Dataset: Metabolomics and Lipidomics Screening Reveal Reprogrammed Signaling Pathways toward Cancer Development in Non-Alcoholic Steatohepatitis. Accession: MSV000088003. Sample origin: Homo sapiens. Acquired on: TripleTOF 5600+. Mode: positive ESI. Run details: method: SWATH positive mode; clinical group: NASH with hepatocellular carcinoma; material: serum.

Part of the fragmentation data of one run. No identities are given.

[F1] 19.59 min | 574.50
104.108: 17.00; 503.254: 45.85; 504.257: 13.27; 505.257: 7.39; 559.392: 5.63; 562.326: 100.00; 563.330: 58.59; 564.327: 34.96; 565.332: 11.88; 571.339: 5.36

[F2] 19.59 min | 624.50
355.073: 43.75; 546.353: 36.67; 562.328: 100.00; 563.332: 27.86; 610.185: 80.62; 611.187: 48.58; 611.354: 25.98; 612.186: 35.82; 613.188: 25.98; 617.415: 44.14

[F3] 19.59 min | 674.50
184.073: 100.00; 562.324: 38.21; 653.446: 13.50; 655.380: 80.86; 656.375: 34.20; 657.383: 21.85; 661.431: 53.08; 662.434: 24.94; 663.431: 22.33; 664.448: 13.07

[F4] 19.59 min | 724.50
184.074: 43.16; 562.328: 27.00; 700.409: 21.56; 701.404: 27.39; 702.406: 9.74; 703.568: 17.61; 705.476: 13.99; 713.495: 57.71; 714.500: 21.41; 722.507: 100.00

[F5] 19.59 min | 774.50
184.074: 100.00; 562.333: 50.29; 756.556: 48.19; 757.554: 18.20; 758.221: 15.77; 759.563: 16.92; 766.534: 61.33; 767.541: 41.70; 770.530: 21.06; 771.521: 20.21

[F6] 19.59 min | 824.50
184.074: 38.87; 562.329: 44.04; 804.548: 27.51; 806.571: 100.00; 807.572: 54.93; 808.570: 28.69; 810.559: 23.57; 820.525: 83.64; 821.528: 50.34; 822.543: 19.69

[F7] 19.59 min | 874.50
546.346: 35.64; 547.363: 15.43; 562.325: 100.00; 563.335: 29.37; 854.578: 36.04; 855.577: 23.94; 859.529: 20.15; 868.566: 17.29; 870.523: 34.28; 871.501: 23.33

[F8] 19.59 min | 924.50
503.255: 9.34; 546.351: 100.00; 547.352: 26.17; 562.325: 98.19; 563.327: 27.56; 564.342: 11.77; 901.512: 11.60; 902.037: 16.97; 911.575: 11.30; 920.587: 10.82

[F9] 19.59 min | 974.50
546.351: 67.97; 547.353: 19.43; 562.324: 100.00; 563.322: 25.61; 564.323: 12.99; 565.321: 5.93; 952.652: 6.39; 956.597: 5.91; 964.588: 11.19; 966.581: 6.10

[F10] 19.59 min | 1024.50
524.369: 12.14; 546.354: 57.96; 547.356: 20.13; 562.327: 100.00; 563.330: 33.96; 564.322: 17.74; 1005.516: 5.54; 1008.686: 5.71; 1010.707: 7.79; 1011.713: 4.62

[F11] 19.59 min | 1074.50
546.353: 49.66; 547.357: 13.46; 562.329: 100.00; 563.331: 35.69; 564.327: 12.35; 1050.722: 11.03; 1052.696: 9.51; 1068.654: 7.50; 1069.712: 14.01; 1070.725: 14.82

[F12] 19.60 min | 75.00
53.002: 13.92; 53.040: 4.10; 55.052: 5.48; 59.049: 100.00; 60.051: 7.29; 61.030: 19.49; 69.043: 17.15; 70.065: 10.58; 71.056: 3.55; 72.081: 3.27

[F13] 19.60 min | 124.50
58.066: 77.34; 59.049: 59.33; 59.074: 26.22; 65.038: 62.74; 72.081: 59.42; 73.065: 21.66; 93.034: 19.67; 118.086: 100.00; 120.076: 18.76; 121.029: 45.19

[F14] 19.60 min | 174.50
121.028: 15.67; 135.042: 30.54; 135.104: 17.71; 149.021: 76.17; 150.025: 25.42; 158.153: 100.00; 161.106: 21.36; 162.109: 32.20; 163.041: 22.38; 163.125: 17.80

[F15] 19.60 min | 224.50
129.066: 14.81; 149.022: 100.00; 159.065: 21.53; 177.051: 13.02; 205.157: 54.93; 206.164: 16.24; 207.162: 15.64; 211.168: 14.79; 217.104: 16.67; 220.182: 30.13

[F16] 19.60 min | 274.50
57.069: 3.74; 60.079: 2.57; 74.095: 3.17; 121.028: 3.40; 149.023: 100.00; 150.026: 12.11; 205.085: 5.89; 256.299: 2.74

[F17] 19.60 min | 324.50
107.049: 27.86; 149.061: 39.55; 181.086: 100.00; 237.151: 52.00; 283.265: 41.41; 295.229: 24.13; 300.359: 38.60; 301.140: 31.37; 304.301: 23.78; 317.117: 31.64

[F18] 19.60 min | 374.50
149.023: 79.74; 305.246: 47.36; 319.263: 60.64; 329.244: 61.87; 331.259: 100.00; 347.252: 88.62; 349.272: 79.44; 350.284: 46.24; 371.294: 95.80; 372.297: 40.58

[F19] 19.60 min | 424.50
279.230: 46.75; 371.292: 100.00; 387.323: 87.40; 391.282: 48.44; 393.315: 49.76; 401.289: 89.11; 403.319: 62.21; 405.334: 79.49; 411.324: 50.98; 419.314: 47.61

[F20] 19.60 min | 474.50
401.309: 44.95; 429.334: 47.36; 437.320: 45.58; 445.330: 54.98; 447.346: 90.09; 457.236: 53.47; 459.305: 51.17; 461.326: 81.30; 463.341: 99.41; 465.356: 100.00

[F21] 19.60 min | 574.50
104.107: 14.26; 503.256: 38.04; 504.262: 13.92; 505.259: 6.56; 559.392: 4.79; 562.328: 100.00; 563.334: 52.83; 564.333: 27.61; 565.340: 9.38; 567.327: 5.71

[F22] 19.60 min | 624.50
355.071: 50.39; 546.353: 44.68; 562.328: 100.00; 563.330: 38.82; 610.182: 71.73; 611.192: 57.81; 611.354: 42.60; 612.177: 48.51; 617.425: 61.23; 618.427: 38.67

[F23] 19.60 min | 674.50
184.073: 100.00; 562.327: 33.03; 655.383: 93.75; 656.383: 27.34; 657.390: 23.80; 659.404: 15.44; 661.446: 38.67; 662.433: 26.98; 663.423: 19.03; 665.422: 18.44

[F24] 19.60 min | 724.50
184.073: 53.37; 562.327: 45.58; 700.413: 22.31; 701.403: 21.78; 701.570: 13.82; 705.487: 16.88; 713.496: 63.53; 714.496: 19.79; 722.503: 100.00; 724.508: 17.36

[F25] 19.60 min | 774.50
184.074: 100.00; 562.325: 35.33; 756.556: 25.93; 757.573: 18.95; 758.572: 31.71; 760.576: 14.77; 766.532: 56.59; 767.535: 42.65; 770.547: 18.08; 771.500: 20.63

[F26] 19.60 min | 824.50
184.074: 30.10; 546.351: 17.50; 562.328: 43.19; 804.556: 31.62; 806.568: 100.00; 807.581: 70.07; 808.573: 41.24; 810.566: 24.61; 820.528: 90.04; 821.528: 48.51

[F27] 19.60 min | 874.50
546.355: 24.74; 562.323: 100.00; 563.325: 21.68; 564.330: 22.68; 853.561: 17.31; 854.582: 19.86; 856.587: 16.89; 870.544: 23.02; 871.544: 18.81; 872.536: 23.95

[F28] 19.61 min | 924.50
503.259: 10.35; 524.364: 8.03; 546.350: 69.14; 547.357: 20.26; 562.325: 100.00; 563.331: 26.64; 564.325: 16.02; 907.273: 9.70; 913.607: 8.46; 915.969: 12.08

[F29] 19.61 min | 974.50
524.358: 5.18; 546.350: 74.61; 547.348: 19.81; 562.325: 100.00; 563.323: 36.65; 564.328: 12.08; 950.578: 7.17; 952.645: 8.73; 961.566: 5.46; 964.030: 7.46

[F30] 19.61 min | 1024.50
503.258: 4.96; 524.373: 10.53; 546.356: 59.33; 547.358: 18.85; 562.328: 100.00; 563.334: 37.89; 564.327: 14.40; 565.331: 4.77; 1008.680: 9.06; 1011.711: 5.95

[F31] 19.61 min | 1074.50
524.365: 12.19; 546.351: 44.09; 547.354: 12.27; 562.327: 100.00; 563.328: 35.67; 564.326: 11.38; 1050.699: 14.72; 1053.712: 6.82; 1069.728: 12.74; 1070.690: 9.20

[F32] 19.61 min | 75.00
53.002: 11.18; 53.039: 8.55; 58.036: 5.30; 59.049: 100.00; 60.047: 8.67; 60.080: 5.25; 61.030: 17.25; 65.038: 4.38; 67.054: 11.10; 69.043: 20.25

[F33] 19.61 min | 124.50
58.063: 25.37; 59.048: 81.69; 59.070: 27.27; 65.038: 58.84; 73.063: 29.08; 77.037: 20.10; 91.054: 22.66; 118.085: 100.00; 119.086: 16.63; 121.027: 54.00

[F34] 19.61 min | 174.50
65.038: 13.72; 121.028: 12.95; 135.043: 17.96; 135.107: 20.68; 149.022: 75.39; 158.151: 100.00; 159.157: 12.79; 162.112: 26.10; 163.036: 13.68; 171.097: 16.19

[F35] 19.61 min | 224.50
145.102: 12.36; 149.024: 100.00; 159.069: 16.37; 165.060: 10.64; 177.053: 11.27; 205.163: 44.97; 214.086: 11.44; 217.111: 15.49; 219.178: 11.23; 220.184: 15.92

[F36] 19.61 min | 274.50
57.070: 3.65; 60.081: 2.77; 74.097: 3.85; 121.029: 3.22; 149.023: 100.00; 150.026: 11.43; 205.085: 6.28; 256.299: 3.05

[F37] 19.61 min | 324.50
149.058: 31.15; 181.085: 100.00; 237.147: 45.34; 283.264: 52.34; 295.223: 30.81; 300.355: 36.62; 301.143: 25.61; 304.300: 31.37; 310.242: 23.36; 317.115: 32.01

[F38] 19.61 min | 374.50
149.021: 51.07; 319.257: 42.14; 329.246: 33.79; 331.261: 74.46; 343.260: 32.42; 347.257: 39.31; 349.273: 47.22; 369.240: 27.12; 371.290: 100.00; 372.295: 24.28

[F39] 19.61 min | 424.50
371.293: 100.00; 387.321: 75.10; 391.286: 47.97; 401.296: 77.15; 403.317: 92.14; 405.239: 44.75; 405.331: 54.35; 411.322: 42.87; 419.310: 68.07; 421.328: 65.77

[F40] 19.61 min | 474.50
427.319: 54.74; 429.338: 60.06; 445.327: 57.47; 447.348: 79.49; 452.369: 42.53; 457.234: 51.71; 461.322: 64.84; 463.341: 100.00; 464.334: 50.83; 465.357: 86.57

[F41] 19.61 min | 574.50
104.107: 11.48; 503.254: 35.91; 504.257: 12.27; 505.252: 6.41; 559.390: 6.77; 562.326: 100.00; 563.332: 52.98; 564.329: 26.64; 565.336: 10.10; 571.342: 5.87

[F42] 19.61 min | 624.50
355.070: 61.47; 546.348: 42.31; 562.325: 100.00; 610.181: 77.25; 611.178: 48.85; 611.353: 67.38; 612.185: 34.96; 616.173: 42.16; 617.427: 65.97; 618.419: 36.91

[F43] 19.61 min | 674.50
184.073: 87.40; 562.332: 14.82; 616.178: 14.06; 654.453: 13.70; 655.382: 100.00; 656.389: 42.38; 657.380: 26.95; 661.436: 38.87; 663.437: 24.41; 665.447: 13.38

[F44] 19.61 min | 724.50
184.072: 47.78; 562.330: 32.62; 700.419: 19.12; 701.408: 25.10; 703.567: 25.12; 705.483: 20.86; 708.490: 15.20; 713.498: 45.07; 714.500: 23.00; 722.508: 100.00

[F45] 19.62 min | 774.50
184.073: 100.00; 562.327: 35.91; 563.329: 11.87; 756.546: 38.16; 757.553: 31.47; 758.567: 20.00; 766.529: 53.52; 767.527: 37.08; 768.552: 16.53; 770.507: 11.80

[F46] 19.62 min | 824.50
184.073: 37.89; 562.326: 34.67; 563.328: 22.73; 804.547: 30.37; 806.565: 100.00; 807.565: 73.39; 808.562: 29.13; 810.561: 25.71; 820.523: 82.37; 821.529: 40.60

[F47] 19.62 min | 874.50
546.364: 15.16; 562.328: 100.00; 563.330: 26.20; 577.520: 20.26; 854.561: 28.42; 856.522: 16.09; 860.523: 16.60; 864.585: 19.92; 870.520: 20.06; 872.524: 31.42

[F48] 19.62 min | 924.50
546.353: 100.00; 547.356: 29.52; 562.325: 97.85; 563.331: 40.41; 564.329: 13.66; 901.533: 16.16; 906.403: 12.17; 909.598: 13.37; 915.397: 12.96; 919.566: 14.88

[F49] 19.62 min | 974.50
524.369: 8.36; 546.354: 69.43; 547.357: 20.89; 562.328: 100.00; 563.330: 32.67; 564.330: 15.26; 958.950: 8.64; 960.071: 8.18; 964.655: 8.88; 969.610: 10.20

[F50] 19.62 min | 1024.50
524.371: 8.64; 525.373: 6.55; 546.351: 60.94; 547.353: 21.50; 562.326: 100.00; 563.329: 35.35; 564.329: 17.44; 1006.687: 5.83; 1008.682: 7.46; 1009.687: 6.80

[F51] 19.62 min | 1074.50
546.349: 48.24; 547.360: 10.91; 562.327: 100.00; 563.333: 31.25; 564.331: 16.53; 1052.671: 9.36; 1066.684: 10.44; 1067.941: 9.43; 1068.948: 8.92; 1069.713: 8.70

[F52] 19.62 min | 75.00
53.001: 14.94; 53.037: 10.81; 58.871: 4.15; 59.006: 6.98; 59.048: 100.00; 60.052: 10.28; 69.043: 14.92; 70.062: 3.64; 72.075: 3.67; 73.054: 2.96

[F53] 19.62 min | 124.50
58.064: 53.12; 59.048: 51.51; 59.070: 22.31; 65.036: 61.67; 72.080: 24.08; 73.064: 23.33; 77.037: 21.40; 114.091: 23.27; 118.084: 100.00; 121.027: 46.51

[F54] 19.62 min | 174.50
73.064: 22.03; 121.030: 18.35; 133.068: 16.78; 135.045: 36.33; 149.023: 86.23; 158.155: 100.00; 159.079: 15.83; 162.115: 18.13; 170.097: 16.25; 172.112: 15.45

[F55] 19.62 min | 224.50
91.054: 15.36; 93.071: 12.29; 119.088: 12.45; 121.029: 13.54; 149.024: 100.00; 159.067: 14.15; 205.157: 47.27; 206.162: 11.67; 217.108: 13.24; 220.183: 19.24

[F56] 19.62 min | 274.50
57.069: 4.43; 60.080: 2.82; 74.095: 5.56; 121.027: 4.43; 149.023: 100.00; 150.026: 10.00; 205.085: 6.10; 256.299: 4.17

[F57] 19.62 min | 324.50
107.048: 40.80; 149.058: 55.13; 181.086: 100.00; 237.149: 54.83; 283.263: 53.12; 300.351: 55.66; 301.141: 23.82; 304.296: 30.22; 310.238: 28.39; 317.114: 25.51

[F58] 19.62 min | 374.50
149.021: 28.37; 305.245: 14.75; 319.263: 18.79; 329.247: 31.03; 331.263: 38.87; 343.263: 24.65; 347.259: 33.62; 349.277: 38.06; 371.295: 100.00; 372.296: 27.10

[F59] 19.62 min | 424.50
279.229: 32.67; 371.294: 100.00; 373.286: 36.52; 387.325: 40.04; 389.303: 31.05; 401.289: 56.88; 403.318: 41.09; 405.325: 38.43; 419.311: 47.56; 421.329: 42.11

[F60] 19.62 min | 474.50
403.319: 57.18; 429.335: 71.14; 445.331: 72.36; 447.344: 77.25; 452.367: 47.09; 457.231: 44.43; 459.310: 52.00; 461.319: 88.43; 463.340: 100.00; 465.350: 97.56

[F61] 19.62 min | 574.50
104.107: 13.06; 503.254: 31.35; 504.258: 9.57; 524.370: 6.04; 559.395: 6.40; 562.328: 100.00; 563.335: 45.17; 564.333: 22.50; 565.339: 9.43; 571.332: 5.16

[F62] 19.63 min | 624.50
355.070: 53.81; 546.352: 41.70; 562.323: 63.82; 607.363: 37.28; 610.183: 94.38; 611.180: 54.88; 611.356: 100.00; 612.179: 59.08; 617.427: 69.78; 618.423: 37.89

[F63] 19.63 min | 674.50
184.074: 88.09; 562.333: 15.06; 655.382: 100.00; 656.386: 36.43; 656.488: 17.81; 657.378: 25.02; 658.374: 14.70; 661.424: 39.75; 663.421: 23.12; 664.436: 17.16

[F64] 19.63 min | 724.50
184.073: 63.62; 562.332: 24.48; 700.407: 25.54; 701.415: 37.43; 709.430: 15.75; 711.444: 13.75; 713.496: 74.12; 714.495: 24.00; 719.562: 14.37; 722.503: 100.00

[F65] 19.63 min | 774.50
184.072: 100.00; 562.320: 35.13; 754.511: 15.69; 756.548: 42.77; 757.558: 15.45; 758.560: 29.76; 760.233: 13.13; 766.532: 42.33; 767.529: 33.64; 770.501: 16.63

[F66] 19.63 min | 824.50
184.073: 32.84; 562.330: 25.51; 804.560: 32.42; 806.574: 100.00; 807.568: 60.45; 808.572: 36.99; 810.570: 24.58; 820.521: 74.51; 821.521: 38.87; 822.546: 24.82

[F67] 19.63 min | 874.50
503.260: 23.97; 546.352: 36.30; 562.328: 100.00; 563.337: 21.67; 577.511: 18.38; 853.444: 15.58; 857.528: 20.81; 859.521: 16.22; 868.529: 18.41; 870.522: 22.61

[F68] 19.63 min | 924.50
505.346: 11.81; 524.365: 26.95; 525.387: 11.22; 546.355: 67.77; 547.362: 21.36; 562.329: 100.00; 563.327: 23.61; 564.340: 16.80; 911.573: 15.44; 912.631: 16.08

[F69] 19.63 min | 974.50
524.375: 16.96; 546.357: 69.63; 547.359: 20.52; 562.331: 100.00; 563.330: 35.77; 564.333: 12.74; 953.660: 7.50; 957.539: 9.08; 959.578: 7.03; 966.539: 7.76

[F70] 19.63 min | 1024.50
524.374: 9.14; 546.353: 58.20; 547.355: 17.74; 562.326: 100.00; 563.326: 30.40; 564.332: 13.01; 1001.655: 5.50; 1006.651: 5.02; 1010.707: 5.91; 1011.578: 4.86

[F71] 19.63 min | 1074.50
524.366: 16.36; 546.348: 41.67; 547.349: 12.19; 562.321: 100.00; 563.327: 30.88; 564.323: 14.29; 1050.747: 9.16; 1062.644: 8.06; 1064.747: 8.47; 1069.689: 10.45

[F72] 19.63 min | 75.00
53.001: 11.41; 53.038: 6.39; 55.052: 5.09; 56.052: 4.90; 59.047: 100.00; 60.077: 4.72; 61.026: 13.09; 69.045: 16.47; 70.065: 5.09; 72.079: 5.18

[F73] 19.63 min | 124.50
58.064: 34.13; 59.049: 50.05; 59.071: 18.53; 65.038: 45.51; 73.064: 17.08; 91.053: 14.32; 118.086: 100.00; 119.090: 15.99; 121.028: 40.72; 122.095: 19.51

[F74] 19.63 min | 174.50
73.065: 17.20; 121.030: 20.69; 133.064: 18.35; 135.045: 26.07; 149.024: 100.00; 150.026: 16.39; 152.060: 15.94; 158.097: 19.01; 158.155: 98.68; 162.113: 25.22

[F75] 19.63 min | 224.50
55.054: 17.20; 81.069: 23.16; 91.053: 23.93; 93.068: 18.90; 95.085: 16.86; 121.028: 19.09; 145.101: 19.14; 149.022: 100.00; 159.065: 22.31; 205.157: 52.39

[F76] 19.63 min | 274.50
57.068: 4.32; 60.079: 2.46; 74.095: 5.57; 121.028: 3.06; 149.021: 100.00; 150.025: 17.66; 205.084: 6.16; 256.297: 2.91

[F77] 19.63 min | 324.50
107.049: 28.61; 149.057: 49.15; 181.086: 100.00; 237.149: 53.76; 281.244: 30.25; 283.263: 50.54; 295.225: 38.09; 300.354: 71.39; 304.299: 28.54; 317.116: 40.50

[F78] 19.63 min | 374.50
149.021: 26.83; 161.131: 13.22; 319.262: 20.34; 329.246: 17.04; 331.265: 30.13; 343.263: 21.03; 347.257: 20.02; 349.277: 24.61; 371.295: 100.00; 372.299: 34.33

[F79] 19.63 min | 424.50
371.295: 100.00; 372.296: 26.76; 373.287: 22.33; 387.322: 33.45; 389.304: 19.15; 401.303: 41.97; 403.323: 31.08; 405.331: 26.78; 419.316: 31.76; 421.333: 24.30

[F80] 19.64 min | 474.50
403.320: 47.68; 427.317: 47.90; 429.327: 65.67; 445.326: 70.70; 447.343: 75.83; 459.304: 47.07; 461.318: 91.46; 463.336: 100.00; 464.334: 56.93; 465.354: 75.93

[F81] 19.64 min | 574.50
104.108: 10.32; 503.256: 31.13; 504.256: 10.21; 559.393: 8.78; 562.329: 100.00; 563.334: 48.32; 564.333: 28.61; 565.336: 10.17; 567.323: 6.16; 571.340: 7.53

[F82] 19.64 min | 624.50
355.071: 48.54; 562.326: 64.99; 610.189: 76.32; 611.180: 50.63; 611.360: 100.00; 612.180: 38.01; 612.369: 37.08; 613.347: 51.90; 617.422: 50.88; 619.399: 38.11

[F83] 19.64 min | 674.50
184.074: 86.18; 655.384: 100.00; 656.388: 42.68; 656.493: 17.98; 657.376: 23.57; 661.451: 23.13; 662.434: 17.14; 663.410: 23.84; 664.435: 17.31; 665.441: 16.49

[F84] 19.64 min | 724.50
184.072: 84.47; 562.328: 30.98; 700.415: 39.67; 701.392: 30.37; 703.576: 27.27; 706.479: 18.73; 713.499: 99.22; 714.498: 55.03; 715.505: 21.81; 722.509: 100.00

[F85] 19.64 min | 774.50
184.072: 100.00; 562.320: 24.45; 756.544: 26.56; 757.552: 17.74; 758.219: 13.32; 758.562: 24.13; 766.534: 37.57; 767.536: 22.19; 768.522: 16.87; 770.496: 13.28

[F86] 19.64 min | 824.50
184.073: 24.38; 371.293: 18.66; 562.319: 23.10; 804.548: 38.70; 806.574: 100.00; 807.573: 59.23; 808.574: 29.98; 810.553: 23.40; 820.525: 72.17; 821.525: 38.18

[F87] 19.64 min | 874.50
546.352: 29.59; 562.331: 100.00; 563.333: 30.10; 577.525: 34.16; 578.534: 27.98; 850.574: 28.74; 853.438: 36.35; 854.574: 35.55; 870.539: 61.38; 871.541: 29.96

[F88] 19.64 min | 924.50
503.247: 13.10; 524.374: 12.21; 546.351: 88.04; 547.348: 19.19; 562.326: 100.00; 563.327: 37.77; 564.324: 11.46; 627.532: 13.35; 901.512: 11.44; 922.009: 11.92

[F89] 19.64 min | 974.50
546.351: 65.87; 547.359: 24.55; 561.298: 6.59; 562.329: 100.00; 563.332: 32.98; 564.330: 12.74; 956.527: 10.24; 957.584: 9.05; 969.603: 10.27; 970.581: 7.28

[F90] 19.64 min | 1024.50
546.352: 55.62; 547.356: 16.49; 562.328: 100.00; 563.332: 37.94; 564.332: 12.12; 1001.632: 9.86; 1006.647: 6.79; 1013.623: 9.35; 1019.696: 5.85; 1022.607: 8.04

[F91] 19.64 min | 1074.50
524.372: 14.14; 546.353: 42.48; 562.326: 100.00; 563.326: 40.41; 564.325: 17.44; 1054.723: 10.13; 1064.601: 13.94; 1068.684: 11.25; 1068.974: 12.29; 1071.682: 11.29

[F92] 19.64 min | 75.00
53.001: 15.81; 53.040: 5.87; 55.055: 4.75; 57.058: 5.83; 59.049: 100.00; 60.053: 13.42; 61.028: 12.51; 69.045: 15.53; 70.065: 10.47; 72.081: 4.77

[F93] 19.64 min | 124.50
58.066: 80.91; 59.048: 45.19; 59.073: 30.37; 65.039: 65.04; 73.066: 23.68; 77.039: 24.23; 108.080: 17.49; 118.087: 100.00; 121.031: 47.73; 122.094: 18.09

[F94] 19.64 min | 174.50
65.038: 17.59; 105.073: 16.27; 107.052: 18.44; 121.028: 21.11; 133.065: 19.06; 135.042: 28.08; 135.109: 26.49; 149.023: 82.71; 158.155: 100.00; 163.124: 23.60

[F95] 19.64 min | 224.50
121.026: 14.15; 145.100: 11.02; 149.021: 100.00; 150.025: 11.88; 155.078: 11.35; 159.064: 13.18; 205.157: 65.23; 217.105: 14.28; 219.171: 15.43; 220.180: 19.92

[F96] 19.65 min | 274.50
57.069: 5.13; 60.079: 2.46; 74.096: 6.35; 121.026: 4.01; 149.021: 100.00; 150.025: 11.16; 205.084: 5.63; 256.298: 4.47

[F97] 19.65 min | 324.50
149.060: 43.95; 181.086: 100.00; 237.148: 60.06; 265.252: 36.23; 283.264: 66.70; 295.225: 44.26; 300.351: 87.89; 304.298: 37.16; 317.111: 45.48; 317.212: 40.14

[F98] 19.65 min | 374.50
149.023: 19.25; 319.261: 17.18; 329.248: 17.31; 331.264: 29.03; 343.264: 16.14; 347.261: 13.90; 349.276: 21.25; 365.272: 12.82; 371.296: 100.00; 372.300: 35.33

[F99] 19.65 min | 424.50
371.294: 100.00; 372.300: 25.78; 387.322: 33.33; 389.309: 25.12; 401.301: 32.03; 403.326: 35.60; 405.333: 29.91; 407.320: 28.74; 419.316: 37.72; 421.325: 34.77

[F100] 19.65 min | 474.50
421.332: 37.13; 429.333: 51.90; 445.330: 57.03; 447.346: 71.29; 457.232: 41.36; 459.301: 46.61; 461.321: 78.03; 463.338: 100.00; 465.354: 77.29; 466.348: 36.74

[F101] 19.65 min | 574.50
104.106: 9.48; 503.255: 30.15; 504.256: 10.40; 559.392: 9.38; 562.325: 100.00; 563.328: 51.90; 564.327: 27.17; 565.327: 9.97; 567.323: 7.23; 571.339: 8.20

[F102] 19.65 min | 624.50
355.071: 45.31; 562.330: 48.07; 610.188: 62.94; 611.186: 42.38; 611.353: 100.00; 612.190: 33.72; 612.357: 38.65; 613.337: 38.26; 616.173: 22.24; 617.422: 48.10

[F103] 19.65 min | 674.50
184.073: 94.19; 562.326: 16.19; 655.379: 100.00; 656.385: 34.50; 656.486: 20.74; 657.378: 23.83; 659.388: 13.01; 661.427: 36.38; 662.416: 22.07; 663.423: 20.67

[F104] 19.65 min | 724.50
184.073: 68.70; 562.322: 21.55; 700.409: 22.42; 701.417: 33.28; 702.417: 18.97; 704.566: 20.25; 713.372: 22.29; 713.499: 71.29; 714.503: 28.83; 722.505: 100.00

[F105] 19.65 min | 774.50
184.073: 100.00; 562.325: 21.84; 756.544: 44.21; 757.573: 14.66; 758.222: 15.75; 758.575: 18.63; 766.537: 38.18; 767.546: 16.28; 768.515: 11.90; 770.523: 11.21

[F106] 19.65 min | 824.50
184.073: 29.91; 371.295: 20.74; 804.549: 20.36; 806.568: 100.00; 807.562: 57.91; 808.572: 27.83; 813.623: 20.32; 820.532: 68.85; 821.522: 38.96; 822.525: 20.24

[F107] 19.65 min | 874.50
445.277: 28.81; 562.328: 100.00; 563.332: 29.47; 850.584: 34.69; 853.532: 30.32; 854.571: 62.45; 855.565: 40.60; 864.650: 35.64; 870.520: 33.72; 871.516: 30.00

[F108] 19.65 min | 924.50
501.298: 10.83; 505.326: 10.86; 524.367: 52.25; 525.374: 14.87; 546.348: 54.30; 547.349: 21.17; 562.325: 100.00; 563.322: 25.20; 919.548: 12.74; 921.563: 12.13

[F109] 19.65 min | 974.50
503.298: 11.30; 524.366: 22.22; 543.302: 10.17; 546.356: 66.36; 547.352: 24.00; 562.323: 100.00; 563.335: 38.45; 564.331: 13.95; 955.482: 8.23; 964.388: 7.37

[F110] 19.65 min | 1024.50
524.366: 6.70; 525.377: 9.18; 546.351: 63.13; 547.352: 16.05; 562.321: 100.00; 563.329: 32.18; 564.323: 18.51; 1001.638: 10.03; 1009.552: 8.47; 1010.688: 9.05

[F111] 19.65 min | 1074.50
298.346: 11.71; 546.355: 38.40; 562.327: 100.00; 563.326: 29.88; 564.327: 12.65; 1061.575: 12.94; 1063.621: 11.88; 1064.611: 13.24; 1065.585: 17.66; 1068.962: 14.66

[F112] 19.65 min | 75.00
53.003: 12.92; 55.053: 3.22; 56.050: 5.47; 59.050: 100.00; 60.051: 6.82; 61.029: 5.35; 65.039: 4.64; 68.048: 4.46; 69.046: 15.03; 70.065: 5.45

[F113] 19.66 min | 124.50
58.065: 68.02; 59.049: 39.79; 59.073: 25.76; 65.039: 50.93; 72.082: 19.76; 73.065: 23.08; 91.057: 13.28; 111.076: 13.22; 118.086: 100.00; 121.029: 50.54

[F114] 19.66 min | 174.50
91.053: 18.36; 93.067: 15.03; 105.069: 16.66; 130.067: 21.73; 133.065: 19.15; 135.042: 27.78; 149.021: 85.01; 158.154: 100.00; 162.109: 22.05; 163.123: 20.80

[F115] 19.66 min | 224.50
145.100: 15.71; 149.023: 100.00; 159.065: 21.06; 203.145: 23.12; 205.160: 71.48; 206.162: 17.07; 207.172: 17.02; 217.107: 21.02; 219.177: 18.96; 220.184: 26.15

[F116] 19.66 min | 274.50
57.070: 3.93; 60.081: 2.10; 74.096: 5.72; 121.029: 3.91; 149.023: 100.00; 150.027: 11.62; 205.085: 6.27; 256.299: 3.79; 270.282: 2.09

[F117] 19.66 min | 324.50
149.061: 46.68; 181.086: 100.00; 237.150: 43.33; 281.248: 39.79; 283.261: 71.53; 295.226: 58.84; 300.354: 71.14; 301.142: 37.82; 304.300: 49.80; 317.117: 38.38

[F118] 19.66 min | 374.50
149.022: 26.66; 319.260: 18.23; 329.244: 18.26; 331.260: 21.04; 343.263: 13.72; 347.257: 21.37; 349.272: 16.21; 355.255: 13.96; 371.293: 100.00; 372.295: 39.01
